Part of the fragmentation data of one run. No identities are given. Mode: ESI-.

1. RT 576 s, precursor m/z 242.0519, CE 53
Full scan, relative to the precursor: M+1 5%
+++ over 20%	61.9883

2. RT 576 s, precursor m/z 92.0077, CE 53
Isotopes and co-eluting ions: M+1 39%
+++ over 20%	84.9203 / 80.0321 / 61.0288 / 53.9093

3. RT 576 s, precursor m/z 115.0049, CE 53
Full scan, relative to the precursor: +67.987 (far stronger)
+++ over 20%	71.0139 / 64.5270 / 110.8300 / 85.7767

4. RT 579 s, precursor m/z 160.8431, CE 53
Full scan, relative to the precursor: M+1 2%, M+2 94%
+++ over 20%	160.8434
+ up to 5%	71.0140 / 85.0303 / 91.9905 / 113.0260 / 57.9480 / 136.1135

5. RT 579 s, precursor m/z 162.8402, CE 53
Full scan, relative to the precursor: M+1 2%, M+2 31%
+++ over 20%	162.8405
+ up to 5%	91.9896 / 132.9606 / 96.0376 / 118.9942 / 115.9815

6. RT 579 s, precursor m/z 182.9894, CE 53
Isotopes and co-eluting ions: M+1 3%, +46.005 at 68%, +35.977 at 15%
+++ over 20%	68.9958 / 112.9871

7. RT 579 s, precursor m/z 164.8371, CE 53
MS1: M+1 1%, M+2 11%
+++ over 20%	164.8374
++ 5 to 20%	91.9906
+ up to 5%	158.1837 / 122.2918 / 60.6256 / 52.2739

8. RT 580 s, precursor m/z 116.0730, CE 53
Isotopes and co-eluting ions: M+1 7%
+++ over 20%	116.0731
++ 5 to 20%	71.1083 / 69.7080 / 110.6709

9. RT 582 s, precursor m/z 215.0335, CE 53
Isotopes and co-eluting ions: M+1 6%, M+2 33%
+++ over 20%	215.0343 / 91.9895 / 91.9948 / 110.9432

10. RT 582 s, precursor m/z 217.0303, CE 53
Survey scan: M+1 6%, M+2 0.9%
+++ over 20%	130.0883 / 187.1098 / 143.1203 / 217.0315 / 91.9905
++ 5 to 20%	108.1322

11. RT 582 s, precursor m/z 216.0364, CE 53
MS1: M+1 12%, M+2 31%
+++ over 20%	91.9916 / 168.0004 / 206.1700 / 98.0274 / 105.1011 / 126.1153

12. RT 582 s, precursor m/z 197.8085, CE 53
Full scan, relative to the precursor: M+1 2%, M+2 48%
+++ over 20%	162.8405 / 197.8089 / 160.8433
+ up to 5%	91.9941

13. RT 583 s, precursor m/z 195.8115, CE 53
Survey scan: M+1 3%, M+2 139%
+++ over 20%	160.8434
++ 5 to 20%	195.8121
+ up to 5%	91.9919 / 54.0838

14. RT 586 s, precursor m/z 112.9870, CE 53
+++ over 20%	68.9958
+ up to 5%	112.9876 / 85.0303 / 57.0346 / 91.9931

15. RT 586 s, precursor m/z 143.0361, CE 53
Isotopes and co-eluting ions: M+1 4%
+++ over 20%	71.0142 / 91.9918 / 81.0390 / 108.0005

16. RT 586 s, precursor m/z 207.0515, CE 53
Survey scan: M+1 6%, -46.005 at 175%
+++ over 20%	91.9892 / 71.0141 / 154.1946 / 123.0756

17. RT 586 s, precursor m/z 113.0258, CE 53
+++ over 20%	68.9958
+ up to 5%	85.0302 / 91.9905 / 57.0345 / 99.0032

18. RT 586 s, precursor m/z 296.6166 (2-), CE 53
+++ over 20%	80.9657 / 79.9578 / 512.2689 / 96.9612
++ 5 to 20%	91.9921 / 106.9823 / 496.2777 / 124.0090 / 167.2798 / 445.0905 / 77.7517 / 435.4120 / 106.6166 / 161.4450

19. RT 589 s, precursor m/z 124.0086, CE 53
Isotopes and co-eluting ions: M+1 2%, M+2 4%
+++ over 20%	80.9657 / 79.9578
++ 5 to 20%	124.0088
+ up to 5%	91.9905

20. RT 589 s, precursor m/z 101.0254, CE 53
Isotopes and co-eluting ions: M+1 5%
+++ over 20%	80.2597 / 93.8542 / 83.4294 / 69.9420 / 53.7825

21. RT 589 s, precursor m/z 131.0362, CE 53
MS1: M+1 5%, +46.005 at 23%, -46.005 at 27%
+++ over 20%	91.9922 / 61.0571 / 113.8565 / 86.9405 / 72.9644 / 56.9081

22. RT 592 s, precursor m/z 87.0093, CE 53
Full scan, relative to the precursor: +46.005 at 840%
+++ over 20%	87.0093 / 70.5665 / 69.7142 / 71.5231 / 54.3569 / 55.7708

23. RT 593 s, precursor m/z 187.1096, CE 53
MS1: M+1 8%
+++ over 20%	187.1103 / 91.9874 / 91.9932 / 88.0410
++ 5 to 20%	116.0092 / 130.0886 / 71.9029

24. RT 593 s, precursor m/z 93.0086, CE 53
+++ over 20%	60.9375 / 54.2017

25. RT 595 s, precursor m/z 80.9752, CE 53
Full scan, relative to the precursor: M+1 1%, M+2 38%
+++ over 20%	72.2016 / 56.8190 / 63.1824 / 77.2704 / 50.2049 / 58.3413 / 55.1024 / 51.2310

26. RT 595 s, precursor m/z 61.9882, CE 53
+++ over 20%	61.9883

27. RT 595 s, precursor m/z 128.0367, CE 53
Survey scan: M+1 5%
+++ over 20%	128.0368
++ 5 to 20%	91.7683 / 62.7980 / 84.0442 / 55.3388 / 52.0216 / 63.0990

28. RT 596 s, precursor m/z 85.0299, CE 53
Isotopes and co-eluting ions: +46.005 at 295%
+++ over 20%	68.9563 / 77.8630 / 57.5309 / 63.1518

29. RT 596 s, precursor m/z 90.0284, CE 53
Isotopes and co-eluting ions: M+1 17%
+++ over 20%	90.0286 / 67.3149 / 67.4871 / 82.3312 / 85.3441 / 53.8402

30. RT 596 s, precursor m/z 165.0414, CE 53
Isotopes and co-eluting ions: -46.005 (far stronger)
+++ over 20%	143.5207 / 72.4054 / 117.1599 / 110.1270 / 57.9122 / 73.4360 / 70.4291

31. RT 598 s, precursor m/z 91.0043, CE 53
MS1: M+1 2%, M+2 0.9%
+++ over 20%	71.6900 / 58.0281 / 71.8508 / 77.7217

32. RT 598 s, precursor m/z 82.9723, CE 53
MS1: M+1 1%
+++ over 20%	66.9595 / 61.1232 / 59.6334

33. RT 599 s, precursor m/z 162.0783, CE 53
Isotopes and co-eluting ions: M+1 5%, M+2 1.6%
+++ over 20%	91.9898 / 100.1605 / 156.8614 / 50.3344

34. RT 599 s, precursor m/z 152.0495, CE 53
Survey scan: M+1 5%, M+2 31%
+++ over 20%	91.9908 / 99.7618 / 131.7861 / 136.1394 / 71.8771 / 65.8650 / 78.3631 / 53.2915 / 55.7806 / 55.8136

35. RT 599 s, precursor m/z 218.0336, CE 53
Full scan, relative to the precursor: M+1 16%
+++ over 20%	91.9932 / 91.9879 / 112.1084 / 149.7711 / 174.3245 / 88.6414 / 53.6426

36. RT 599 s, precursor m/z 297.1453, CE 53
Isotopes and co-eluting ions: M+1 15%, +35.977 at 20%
+++ over 20%	180.0679 / 68.9959 / 163.0415 / 96.9614 / 119.0516 / 72.0093 / 93.0355
++ 5 to 20%	79.9581 / 250.1075

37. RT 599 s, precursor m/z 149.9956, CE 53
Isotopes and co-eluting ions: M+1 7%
+++ over 20%	149.9961 / 91.9913 / 82.3743 / 84.4184 / 83.4843 / 64.5804 / 51.9553

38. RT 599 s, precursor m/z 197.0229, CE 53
+++ over 20%	148.2151 / 143.1574 / 56.3890 / 70.6066 / 56.3762 / 66.8625 / 53.0156

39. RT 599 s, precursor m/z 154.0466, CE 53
+++ over 20%	105.1096 / 91.9933 / 104.9347 / 136.8399 / 61.9977 / 55.0162

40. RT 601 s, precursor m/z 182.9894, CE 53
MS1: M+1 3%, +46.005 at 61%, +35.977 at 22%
+++ over 20%	68.9958 / 112.9871

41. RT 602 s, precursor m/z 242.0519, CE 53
+++ over 20%	61.9884
++ 5 to 20%	151.0331 / 117.9216 / 149.4962 / 56.2860 / 81.7231

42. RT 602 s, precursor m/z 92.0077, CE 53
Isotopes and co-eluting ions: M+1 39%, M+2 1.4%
+++ over 20%	86.7322 / 73.3517 / 60.1514 / 71.3858 / 64.0127 / 63.7864 / 54.7333 / 53.6877

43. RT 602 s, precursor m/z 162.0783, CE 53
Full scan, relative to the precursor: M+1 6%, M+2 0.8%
+++ over 20%	91.9888 / 108.5931 / 71.3176 / 112.3498 / 134.6466 / 82.1176 / 87.7834 / 56.8333

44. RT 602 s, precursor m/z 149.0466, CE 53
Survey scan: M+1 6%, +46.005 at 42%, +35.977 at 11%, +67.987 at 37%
+++ over 20%	149.0484 / 59.0138 / 90.9892 / 82.2088 / 51.4015

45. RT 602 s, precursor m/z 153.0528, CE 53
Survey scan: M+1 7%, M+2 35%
+++ over 20%	78.9597 / 73.0296 / 86.9820 / 96.6691

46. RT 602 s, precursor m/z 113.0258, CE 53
+++ over 20%	71.0140 / 55.1220 / 102.4849 / 75.7178 / 52.5040 / 74.9350 / 75.8254

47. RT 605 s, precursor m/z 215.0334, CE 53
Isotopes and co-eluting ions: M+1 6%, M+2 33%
+++ over 20%	59.0138 / 215.0343 / 71.0140 / 91.9906 / 199.1818 / 162.0583

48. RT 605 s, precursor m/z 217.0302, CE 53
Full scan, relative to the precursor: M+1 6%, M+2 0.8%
+++ over 20%	91.9912 / 59.0138 / 104.0203 / 217.0298 / 195.1149

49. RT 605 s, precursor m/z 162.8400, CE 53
+++ over 20%	162.8404
++ 5 to 20%	125.0841 / 60.9404 / 118.9940 / 86.0795

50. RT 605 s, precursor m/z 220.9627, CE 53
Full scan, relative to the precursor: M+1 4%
+++ over 20%	68.9958 / 112.9874
++ 5 to 20%	182.9903 / 122.8768 / 199.1445 / 177.0288 / 58.9083 / 57.0681

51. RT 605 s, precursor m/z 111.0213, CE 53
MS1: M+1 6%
+++ over 20%	111.0214 / 81.4281 / 91.9904
++ 5 to 20%	84.0522 / 63.7033 / 50.6402

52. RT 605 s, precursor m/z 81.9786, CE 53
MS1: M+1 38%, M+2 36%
+++ over 20%	54.0203 / 53.6656

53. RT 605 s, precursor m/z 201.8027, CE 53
+++ over 20%	164.8376 / 108.8534 / 159.8289 / 56.7238 / 64.6002 / 52.3439

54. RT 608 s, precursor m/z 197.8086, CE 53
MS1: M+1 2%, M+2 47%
+++ over 20%	162.8405 / 160.8435
++ 5 to 20%	197.8086
+ up to 5%	124.3227 / 63.1031 / 189.6313 / 55.4961

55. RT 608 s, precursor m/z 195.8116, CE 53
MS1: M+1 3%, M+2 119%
+++ over 20%	160.8434 / 195.8121
++ 5 to 20%	54.4080
+ up to 5%	70.7633 / 62.2453 / 50.7768

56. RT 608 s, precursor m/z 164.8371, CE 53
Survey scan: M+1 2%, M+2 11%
+++ over 20%	164.8369 / 91.9904
++ 5 to 20%	148.0640 / 53.9697

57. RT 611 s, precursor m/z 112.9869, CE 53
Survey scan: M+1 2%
+++ over 20%	68.9958
++ 5 to 20%	85.0301
+ up to 5%	112.9871 / 57.0345 / 91.9927 / 67.0190 / 74.9726

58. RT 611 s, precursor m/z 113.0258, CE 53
+++ over 20%	68.9959
+ up to 5%	85.0302 / 57.0345 / 106.0462 / 91.9915 / 101.8491

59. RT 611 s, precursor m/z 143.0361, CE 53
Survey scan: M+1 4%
+++ over 20%	91.9895 / 85.0300 / 125.1259 / 71.0141 / 130.8687 / 60.0414

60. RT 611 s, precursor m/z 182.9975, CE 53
+++ over 20%	68.9959 / 112.9871
++ 5 to 20%	101.0255
+ up to 5%	80.9657

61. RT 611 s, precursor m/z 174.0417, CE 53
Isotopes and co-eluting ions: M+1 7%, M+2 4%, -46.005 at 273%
+++ over 20%	114.0211 / 86.0255 / 174.0416 / 91.9910 / 111.8807

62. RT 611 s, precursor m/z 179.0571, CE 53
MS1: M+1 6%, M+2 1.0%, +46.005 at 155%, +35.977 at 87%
+++ over 20%	91.9905 / 59.0139 / 60.0174 / 80.9762 / 60.9651

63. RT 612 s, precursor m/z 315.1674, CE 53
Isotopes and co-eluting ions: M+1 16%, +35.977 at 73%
+++ over 20%	315.1698 / 91.9917 / 88.0411 / 129.1045 / 69.0516 / 115.0886 / 144.9928 / 67.8808

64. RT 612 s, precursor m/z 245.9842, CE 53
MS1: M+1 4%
+++ over 20%	61.9883
++ 5 to 20%	91.9938
+ up to 5%	120.1550 / 187.7988

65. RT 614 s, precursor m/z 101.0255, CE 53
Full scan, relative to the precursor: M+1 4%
+++ over 20%	101.0256 / 57.0345 / 91.9922
++ 5 to 20%	84.9515

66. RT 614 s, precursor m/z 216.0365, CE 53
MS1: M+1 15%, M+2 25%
+++ over 20%	91.9909 / 64.7583 / 80.2656 / 52.7298 / 54.1326

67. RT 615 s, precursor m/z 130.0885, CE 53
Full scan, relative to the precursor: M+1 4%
+++ over 20%	130.0887
++ 5 to 20%	70.4375 / 59.1038 / 78.9936 / 69.7987 / 55.1443 / 66.1541 / 59.2851 / 63.8836

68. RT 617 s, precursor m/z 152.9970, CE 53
+++ over 20%	78.9595
++ 5 to 20%	152.9970
+ up to 5%	91.9907 / 120.1960 / 113.8024 / 140.7885 / 149.2765

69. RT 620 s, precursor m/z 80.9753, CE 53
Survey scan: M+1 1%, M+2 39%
+++ over 20%	72.2954 / 67.8473 / 73.9629

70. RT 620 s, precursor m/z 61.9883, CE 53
+++ over 20%	61.9883

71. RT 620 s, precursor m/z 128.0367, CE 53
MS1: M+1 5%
+++ over 20%	128.0368
++ 5 to 20%	91.9918
+ up to 5%	82.0300 / 87.0029 / 75.9300

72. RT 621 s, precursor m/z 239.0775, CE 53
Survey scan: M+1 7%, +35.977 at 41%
+++ over 20%	91.9922 / 76.6759 / 136.5378 / 175.4476 / 174.5914 / 78.9641 / 77.5108 / 76.4182 / 66.7041 / 63.6701

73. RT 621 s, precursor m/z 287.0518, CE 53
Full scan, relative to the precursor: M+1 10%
+++ over 20%	111.0213
++ 5 to 20%	102.1501 / 105.8268

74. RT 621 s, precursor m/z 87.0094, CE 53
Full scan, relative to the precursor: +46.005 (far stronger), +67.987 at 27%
+++ over 20%	87.0094 / 61.5953 / 63.6781 / 60.1346

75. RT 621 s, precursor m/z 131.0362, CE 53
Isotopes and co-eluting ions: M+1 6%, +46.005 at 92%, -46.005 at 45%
+++ over 20%	79.2855 / 81.9394 / 67.4363 / 103.6403 / 59.4087 / 71.6749 / 66.4010

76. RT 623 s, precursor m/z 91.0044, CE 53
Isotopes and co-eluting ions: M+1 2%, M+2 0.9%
+++ over 20%	58.3605 / 68.4644 / 75.2999 / 62.1363

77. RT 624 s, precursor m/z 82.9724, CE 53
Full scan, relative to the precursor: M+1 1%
+++ over 20%	66.9593

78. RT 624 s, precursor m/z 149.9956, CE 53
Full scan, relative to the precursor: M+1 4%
+++ over 20%	91.9885 / 91.9933 / 140.2391 / 73.2288 / 120.6170 / 58.8040 / 141.2775 / 116.7362 / 55.4588 / 55.7172 / 51.0772

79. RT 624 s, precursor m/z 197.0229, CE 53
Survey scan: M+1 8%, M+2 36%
+++ over 20%	59.0139 / 71.0139 / 91.9916 / 151.0632 / 65.9134 / 121.9030 / 59.0171

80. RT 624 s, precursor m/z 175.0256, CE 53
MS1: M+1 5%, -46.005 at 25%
+++ over 20%	111.8510 / 141.0260 / 105.8531 / 151.1274 / 150.0334

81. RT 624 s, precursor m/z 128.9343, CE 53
+++ over 20%	84.9437 / 91.9898 / 81.8712 / 73.6851 / 82.8496 / 74.4080

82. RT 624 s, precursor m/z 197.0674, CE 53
+++ over 20%	151.0626 / 133.8218 / 91.9888 / 99.8944

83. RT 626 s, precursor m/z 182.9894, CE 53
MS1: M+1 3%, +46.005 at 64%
+++ over 20%	68.9958 / 112.9871

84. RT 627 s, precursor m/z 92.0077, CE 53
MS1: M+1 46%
+++ over 20%	69.2312 / 71.0487 / 77.4391

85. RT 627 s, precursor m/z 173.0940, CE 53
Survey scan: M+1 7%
+++ over 20%	173.0945 / 154.9494 / 116.0732 / 91.9936 / 129.1044

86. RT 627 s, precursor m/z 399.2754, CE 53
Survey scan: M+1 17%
+++ over 20%	92.6900 / 148.3305 / 211.1369 / 318.6118 / 92.5481 / 93.9132 / 90.3474 / 97.3382 / 130.6484 / 125.1984 / 50.4613

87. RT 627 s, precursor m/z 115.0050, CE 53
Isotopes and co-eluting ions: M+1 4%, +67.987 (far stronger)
+++ over 20%	91.9934 / 71.0142 / 59.3609 / 56.0548 / 55.2452

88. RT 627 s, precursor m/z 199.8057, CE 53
+++ over 20%	162.8404 / 164.8371 / 91.9933 / 91.9883 / 142.1257 / 155.9252 / 67.8805 / 61.0138

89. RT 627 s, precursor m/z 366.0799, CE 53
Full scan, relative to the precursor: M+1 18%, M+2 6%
+++ over 20%	366.0808 / 143.0474 / 91.9933 / 91.9880 / 272.0905
++ 5 to 20%	60.0573

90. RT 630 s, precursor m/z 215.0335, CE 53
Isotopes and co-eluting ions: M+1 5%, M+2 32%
+++ over 20%	215.0330 / 91.9904 / 79.1021 / 75.0129 / 71.8901

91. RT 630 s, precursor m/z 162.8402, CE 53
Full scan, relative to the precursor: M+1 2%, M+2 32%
+++ over 20%	162.8405
++ 5 to 20%	91.9927 / 91.0561 / 118.9940

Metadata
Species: Mus musculus
Instrument: Thermo Q Exactive Orbitrap
Study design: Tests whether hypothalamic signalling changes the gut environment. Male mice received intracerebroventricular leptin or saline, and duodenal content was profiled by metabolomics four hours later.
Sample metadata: treatment: vehicle (saline); material: duodenum intestinal content; time: 4 h after injection; sample source: Intestinal content; chromatography: HILIC; Merck SeQuant ZIC-HILIC (150 x 2.1 mm, 5 µm)
Title: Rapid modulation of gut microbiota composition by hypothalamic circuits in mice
